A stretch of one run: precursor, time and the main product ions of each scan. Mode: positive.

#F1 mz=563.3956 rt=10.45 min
110.074 5
115.072 10
117.092 6
125.136 5
157.123 58
158.126 16
209.120 16
215.164 7
237.115 11
281.295 12
282.280 55
283.280 7
295.186 5
299.306 38
300.320 6
309.280 7
309.327 25
310.312 65
311.314 6
327.337 41
371.233 12
429.288 13
545.362 11
560.428 30
560.519 100
561.237 5
561.404 20
561.523 26

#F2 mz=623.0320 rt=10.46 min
245.937 4
287.948 5
289.944 6
290.927 3
291.940 4
311.945 4
329.956 3
331.953 11
351.960 10
352.943 3
373.962 4
393.972 18
395.966 4
413.977 12
415.973 14
416.959 3
455.988 18
457.984 6
475.995 21
477.989 37
478.990 5
540.006 100
541.008 11
558.018 32
559.024 4
623.032 87

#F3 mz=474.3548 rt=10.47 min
109.060 3
109.103 5
112.038 4
112.052 3
119.084 4
121.101 3
147.082 3
155.071 3
169.040 4
180.112 5
185.063 3
204.017 3
232.092 4
234.106 3
236.123 3
237.071 3
250.106 5
276.157 4
279.088 3
294.165 3
312.154 3
362.231 25
363.224 7
430.227 5
432.212 4
471.362 66
472.369 30
474.355 100

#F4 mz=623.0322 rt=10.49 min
269.938 4
287.946 4
289.943 6
290.928 6
331.955 12
333.954 4
351.960 11
353.957 5
373.965 4
393.970 23
395.968 5
413.977 15
415.973 14
455.987 18
457.983 6
475.994 23
477.989 36
478.990 4
540.006 97
541.008 12
558.016 33
623.032 100

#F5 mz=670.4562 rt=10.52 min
117.091 17
118.092 15
157.121 21
175.140 13
186.125 10
233.174 22
245.130 12
281.296 27
282.275 33
283.287 15
291.213 14
299.306 52
300.307 10
305.144 11
331.205 13
371.241 10
389.252 54
390.252 10
430.290 11
447.295 25
448.299 14
505.335 40
506.335 10
537.536 54
538.536 20
563.380 26
621.410 13
670.456 100

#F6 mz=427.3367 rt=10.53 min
118.084 6
132.104 5
172.100 6
179.070 5
221.022 6
221.117 6
241.196 7
277.101 5
310.143 7
324.331 7
424.279 6
425.285 20
427.339 100

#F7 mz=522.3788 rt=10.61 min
109.082 2
132.102 14
133.105 2
149.023 100
149.129 2
150.028 8
151.025 3
160.040 2
167.033 13
190.050 2
280.987 2
520.582 6

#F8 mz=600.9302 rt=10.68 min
99.083 11
117.095 12
132.103 5
157.121 100
175.132 13
215.166 28
216.167 7
217.172 6
233.176 18
235.169 5
255.154 5
273.204 10
291.214 7
295.188 11
296.191 5
313.214 9
314.199 6
331.245 6
353.231 20
371.233 13
429.285 16
469.318 9
487.325 11
546.379 6
558.019 9
563.367 8
582.378 6

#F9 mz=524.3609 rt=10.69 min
115.115 9
133.086 5
140.134 5
149.024 17
160.041 5
167.031 7
189.113 5
189.148 6
204.105 7
262.092 5
275.030 5
315.127 5
321.171 6
371.240 5
429.280 9
445.308 6
521.096 5
521.224 9
522.595 17
524.360 100

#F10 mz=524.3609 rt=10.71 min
115.108 6
123.039 4
123.114 4
132.100 9
144.077 5
149.027 6
173.149 8
177.109 5
185.133 4
194.049 6
195.158 4
215.135 4
216.190 5
229.150 5
231.202 10
249.025 4
280.123 6
326.142 4
367.329 4
371.247 7
381.169 4
381.286 10
401.160 5
455.360 4
503.284 4
521.575 4
522.607 18
524.363 100

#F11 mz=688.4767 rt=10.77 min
213.077 10
227.140 8
244.126 8
251.093 9
259.063 6
262.148 8
263.147 6
290.144 10
308.143 16
309.161 6
312.162 5
326.169 7
342.018 6
356.064 6
359.030 10
361.029 9
404.204 5
513.356 5
516.330 8
517.323 6
574.325 7
575.333 5
576.348 10
628.442 34
629.459 12
685.439 9
686.451 18
688.470 100

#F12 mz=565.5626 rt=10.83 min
203.177 7
223.148 5
229.163 5
237.110 5
273.041 5
281.289 9
282.278 100
283.259 6
283.282 10
284.303 7
299.307 8
300.315 5
309.326 18
310.311 79
311.295 13
327.336 10
413.800 5
563.382 7

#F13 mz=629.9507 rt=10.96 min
115.074 17
117.090 13
157.121 100
158.126 18
175.132 6
206.139 17
215.164 53
231.133 7
233.174 11
233.199 8
255.154 7
273.208 8
283.111 7
295.188 29
313.195 8
320.174 6
349.260 7
353.234 8
354.233 6
355.131 7
371.240 16
389.254 9
429.279 15
469.322 7
487.329 15
594.156 7
628.306 10
628.435 7

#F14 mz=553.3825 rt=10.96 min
95.090 5
105.074 7
114.088 6
123.115 7
173.152 19
198.147 14
205.156 5
264.956 5
272.200 6
279.076 6
296.258 7
298.167 7
310.073 5
311.222 6
311.297 6
356.078 7
377.122 5
382.280 5
390.310 5
436.381 19
447.285 5
550.314 7
550.628 25
551.176 6
551.286 6
551.443 5
551.632 12
553.380 100

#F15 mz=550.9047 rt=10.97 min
115.114 54
117.089 26
118.092 16
122.029 21
132.103 28
173.152 100
174.158 25
188.069 16
197.073 22
231.191 27
255.159 19
269.236 16
299.062 18
305.230 20
311.159 18
341.302 18
394.167 21
429.285 22
494.015 19
505.336 19
543.389 20
544.377 17
548.315 18
549.368 21

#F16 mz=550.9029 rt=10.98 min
117.092 38
121.103 16
132.101 19
152.105 15
173.153 100
174.156 26
223.994 17
231.195 48
232.196 17
239.232 21
245.100 25
301.188 17
344.216 22
369.272 18
370.258 21
371.237 26
382.133 16
404.082 15
421.242 17
429.281 31
487.327 27
543.397 16
548.336 15
548.401 15
548.612 15
549.272 30

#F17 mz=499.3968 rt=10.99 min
132.104 5
162.066 6
267.016 5
286.261 5
455.227 4
456.348 4
496.829 6
497.365 5
499.398 100

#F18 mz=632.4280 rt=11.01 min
115.077 2
117.092 1
132.104 2
157.122 8
158.128 2
206.138 4
215.163 5
233.174 1
235.158 1
255.155 1
265.189 1
353.228 2
371.239 4
389.252 1
411.265 2
429.280 4
430.291 1
487.328 1
505.329 1
545.377 1
546.365 1
611.917 2
621.433 1
632.429 100

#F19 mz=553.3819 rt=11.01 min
115.115 6
121.083 3
162.126 3
166.072 3
167.112 3
173.152 10
177.119 4
195.113 3
223.057 5
245.123 4
259.099 3
281.271 3
298.182 3
327.194 3
371.093 4
371.238 3
389.254 4
406.121 3
429.282 4
436.382 3
437.280 3
448.360 3
550.287 3
550.626 12
551.328 4
551.397 7
551.626 5
553.384 100

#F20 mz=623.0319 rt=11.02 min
206.969 3
245.934 4
287.947 5
289.943 11
290.925 4
291.939 7
329.958 4
331.951 11
351.961 8
373.963 3
393.969 19
413.976 10
415.973 13
455.989 13
457.985 6
475.994 19
477.989 44
478.988 4
540.006 82
541.006 15
558.015 30
623.032 100

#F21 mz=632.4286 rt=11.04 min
99.080 1
115.078 1
157.122 17
158.124 2
177.119 2
195.102 1
215.168 4
255.160 1
273.205 2
279.137 1
295.188 2
296.211 1
331.245 1
353.232 1
371.243 3
411.267 2
429.282 4
430.286 2
447.289 1
469.315 2
487.318 2
527.365 2
528.368 1
546.366 1
630.252 1
632.430 100

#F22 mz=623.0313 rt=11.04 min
274.935 4
289.942 6
290.932 5
291.942 4
292.925 4
309.949 4
329.960 6
331.954 10
333.949 6
349.967 4
351.955 12
353.963 4
371.972 7
373.960 5
391.973 4
393.973 16
395.965 5
413.977 15
415.971 15
455.986 22
475.992 28
477.989 38
478.978 4
540.006 100
541.010 11
558.016 30
559.009 5
623.031 91

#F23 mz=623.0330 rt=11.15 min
269.938 7
274.934 4
287.947 5
289.944 7
291.934 4
311.943 5
329.957 5
331.954 8
333.948 7
334.942 5
351.958 10
352.946 6
353.957 8
373.960 5
393.970 19
395.967 4
413.975 12
415.972 15
455.988 24
457.986 6
475.992 25
477.989 42
478.986 6
540.006 100
541.010 10
558.015 34
559.025 5
623.033 95

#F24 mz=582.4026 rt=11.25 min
95.087 5
101.069 6
101.111 5
115.109 18
132.102 5
173.151 25
174.158 7
176.001 5
206.095 5
219.097 5
229.148 5
231.202 6
232.208 7
282.274 8
282.298 7
283.272 5
371.240 7
389.248 6
558.025 4
579.341 6
582.402 100

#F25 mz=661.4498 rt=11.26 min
99.081 7
101.095 4
157.122 18
215.163 11
233.174 7
236.158 3
242.186 4
244.125 4
301.016 3
311.279 4
371.240 7
405.236 3
429.285 4
430.285 5
487.331 4
495.277 3
545.358 4
551.331 4
607.383 3
623.012 3
659.406 3
659.506 3
659.541 6
661.453 100

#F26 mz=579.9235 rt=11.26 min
115.111 63
120.084 22
173.153 100
177.048 19
185.135 26
208.137 20
231.197 23
232.107 21
250.106 22
299.309 23
305.115 21
309.171 19
371.234 36
372.244 21
377.291 21
487.313 20
537.530 21
577.415 32
578.224 23

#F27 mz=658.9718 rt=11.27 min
98.069 10
104.078 11
157.124 100
159.142 16
173.119 15
175.128 11
177.117 12
214.124 10
215.165 39
233.177 49
244.121 13
264.178 10
267.171 11
271.196 10
273.205 35
284.057 10
313.196 10
371.242 15
372.079 10
412.187 12
429.291 24
430.283 18
487.317 25
591.484 9
621.416 10

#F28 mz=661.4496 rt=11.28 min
99.080 3
115.075 5
117.089 2
157.123 15
158.125 2
173.148 2
175.114 2
177.118 2
191.149 2
195.106 2
206.138 2
215.165 8
295.191 2
340.116 2
353.245 2
371.248 3
411.263 4
479.283 2
489.354 3
495.257 2
506.334 2
527.360 3
545.360 2
603.412 3
604.409 2
658.475 2
659.512 10
661.452 100

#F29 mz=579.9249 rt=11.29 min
115.112 30
117.090 23
130.099 14
173.154 100
176.067 17
191.168 12
193.010 12
222.072 12
231.195 42
242.067 12
281.110 12
282.280 14
289.237 19
299.319 12
323.187 12
324.282 12
369.260 15
387.260 16
429.273 12
431.291 19
433.371 12
445.376 12
539.434 12
545.363 17
577.368 22
577.409 15
577.512 19

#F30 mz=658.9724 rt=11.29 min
115.074 15
157.122 100
173.121 11
177.120 8
206.141 19
210.049 10
215.164 46
235.162 13
257.954 8
273.202 26
297.208 8
353.228 9
371.241 26
397.183 11
429.290 14
430.285 8
467.360 11
482.374 9
487.341 12
489.359 10
522.949 8
527.349 8
545.369 8
603.407 13
604.423 9
621.410 8
656.270 10
657.400 16

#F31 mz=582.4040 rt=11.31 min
159.099 2
173.153 11
185.137 2
205.199 3
211.097 2
231.198 3
278.182 2
281.289 2
282.274 4
285.175 2
289.235 2
299.307 3
308.155 2
310.323 2
356.980 2
415.257 2
444.315 2
487.323 4
505.325 3
545.372 2
563.378 2
564.390 2
579.342 2
579.436 3
580.350 3
582.402 100

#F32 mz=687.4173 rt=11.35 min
105.074 6
138.118 6
210.040 5
223.065 6
299.075 5
405.222 6
685.431 23
687.419 100

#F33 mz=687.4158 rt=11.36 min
118.086 5
223.057 4
227.201 4
299.069 5
315.119 4
355.095 5
361.029 4
363.005 4
405.219 5
481.250 5
515.354 8
684.567 4
685.435 15
687.415 100

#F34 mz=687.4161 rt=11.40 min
164.999 5
175.155 7
200.081 5
212.132 6
225.046 7
248.135 6
315.162 5
326.052 6
329.053 5
355.064 11
576.355 7
619.532 5
645.027 6
646.388 7
685.434 34
685.550 7
687.414 100

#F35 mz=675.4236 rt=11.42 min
95.085 4
123.051 3
462.137 3
563.278 3
661.411 3
675.420 100

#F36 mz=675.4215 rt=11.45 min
136.062 4
195.098 5
210.115 5
229.156 7
285.184 4
345.072 4
361.267 4
421.210 4
541.366 4
675.419 100

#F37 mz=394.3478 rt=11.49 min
209.083 7
229.053 7
234.113 10
249.042 5
279.159 5
291.171 10
322.247 7
323.252 7
329.247 6
331.209 5
394.345 100

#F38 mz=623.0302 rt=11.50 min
168.002 5
287.947 5
288.933 6
289.940 7
291.936 7
292.923 4
309.950 6
311.939 6
329.958 6
331.952 9
349.960 6
351.957 13
353.956 7
370.951 5
393.973 28
395.972 6
413.978 17
415.974 19
455.984 15
457.984 6
475.993 22
477.989 36
540.007 100
541.015 9
558.014 44
559.017 8
621.408 7
623.033 89

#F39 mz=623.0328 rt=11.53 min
125.989 5
204.977 6
228.970 6
270.972 5
287.948 6
289.946 8
290.926 5
292.927 5
311.948 6
329.969 5
331.949 14
351.965 7
373.971 5
391.977 5
393.967 20
395.957 5
413.977 18
415.975 13
455.983 18
457.981 9
475.995 22
477.989 58
478.990 5
540.007 71
541.001 15
558.017 22
621.439 6
623.032 100

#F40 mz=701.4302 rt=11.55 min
132.103 4
162.054 3
361.082 3
447.168 2
538.273 3
589.378 3
613.543 3
699.491 2
701.425 100

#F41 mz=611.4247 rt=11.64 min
115.079 2
115.116 4
117.089 3
132.986 2
173.154 11
203.174 1
214.160 2
215.144 2
231.198 1
232.019 1
233.174 3
254.991 1
275.056 1
289.238 1
309.147 2
347.273 1
351.169 2
368.998 1
369.258 2
371.242 3
447.291 2
512.237 1
543.387 3
609.280 2
609.358 2
609.518 2
611.423 100

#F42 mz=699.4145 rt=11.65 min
175.035 7
181.105 9
249.141 6
348.187 6
355.072 7
385.164 5
406.324 6
567.331 14
568.325 6
600.403 6
623.388 6
699.417 100

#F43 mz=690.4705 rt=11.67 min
125.016 3
152.074 4
157.122 21
158.127 8
175.133 9
206.137 4
215.165 14
216.165 5
233.176 5
235.160 7
273.167 4
296.190 5
331.248 5
371.243 11
375.071 4
383.178 4
429.287 9
481.096 3
487.325 5
643.444 3
687.468 5
688.252 3
688.416 6
688.507 4
688.592 4
690.471 100

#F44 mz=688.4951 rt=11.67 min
111.117 10
115.071 9
117.092 22
157.123 100
175.133 9
177.119 8
206.139 18
215.163 38
216.162 9
233.176 20
234.169 7
255.149 9
289.103 7
295.195 10
335.181 9
353.226 15
355.069 7
372.247 9
429.280 23
469.306 7
505.343 7
511.286 7
545.356 13
585.396 12
645.007 7
685.447 17
686.437 34
686.569 10

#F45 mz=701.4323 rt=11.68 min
123.043 4
163.146 3
217.121 4
275.052 4
301.153 3
349.172 4
381.273 4
699.414 29
701.431 100

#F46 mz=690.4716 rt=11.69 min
115.073 14
116.079 4
132.104 4
157.124 29
158.126 6
177.117 8
206.137 4
215.162 13
251.178 4
255.137 4
301.133 5
313.195 5
353.233 5
371.236 10
391.043 4
394.264 4
469.318 7
487.311 5
608.971 4
646.965 4
690.466 100

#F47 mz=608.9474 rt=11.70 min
115.110 10
117.094 21
159.137 8
173.155 100
174.158 12
175.134 13
185.130 9
195.042 7
214.151 7
220.115 9
231.194 17
247.033 9
311.220 11
331.198 9
341.323 12
371.241 8
387.266 8
429.286 12
447.305 11
487.328 12
503.348 18
587.415 7
607.390 18

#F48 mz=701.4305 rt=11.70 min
180.106 5
243.071 6
355.066 5
382.163 6
515.325 5
544.303 5
608.161 5
699.400 18
701.433 100

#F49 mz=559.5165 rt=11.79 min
121.100 5
125.021 5
140.109 7
176.065 6
221.000 5
242.071 6
324.095 6
354.085 6
365.011 5
485.204 5
557.441 46
559.514 100

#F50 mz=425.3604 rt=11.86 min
104.994 6
123.046 5
138.090 5
291.207 5
323.176 5
423.271 5
425.361 100

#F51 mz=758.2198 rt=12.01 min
147.084 6
167.057 47
168.055 9
223.065 8
225.042 31
227.038 8
239.093 25
240.094 7
241.094 6
281.053 21
285.010 17
299.061 100
300.061 27
301.061 33
302.058 6
341.017 11
344.975 17
355.071 49
359.027 50
360.026 17
361.029 8
415.035 22
417.023 8
429.089 16
430.083 8
503.106 12
505.110 6
552.020 6

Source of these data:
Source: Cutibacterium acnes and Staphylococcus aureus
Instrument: maXis
Preparation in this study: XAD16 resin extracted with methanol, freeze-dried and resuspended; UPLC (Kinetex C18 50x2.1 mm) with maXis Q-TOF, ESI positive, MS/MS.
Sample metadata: medium: BHI with XAD16; extract: methanol-water (4:1); setting: anaerobic; treatment: coculture; material: culture XAD16 extract; method: C18 reversed phase, maXis Q-TOF, ESI positive; strain: KPA171202 and JE2
Project: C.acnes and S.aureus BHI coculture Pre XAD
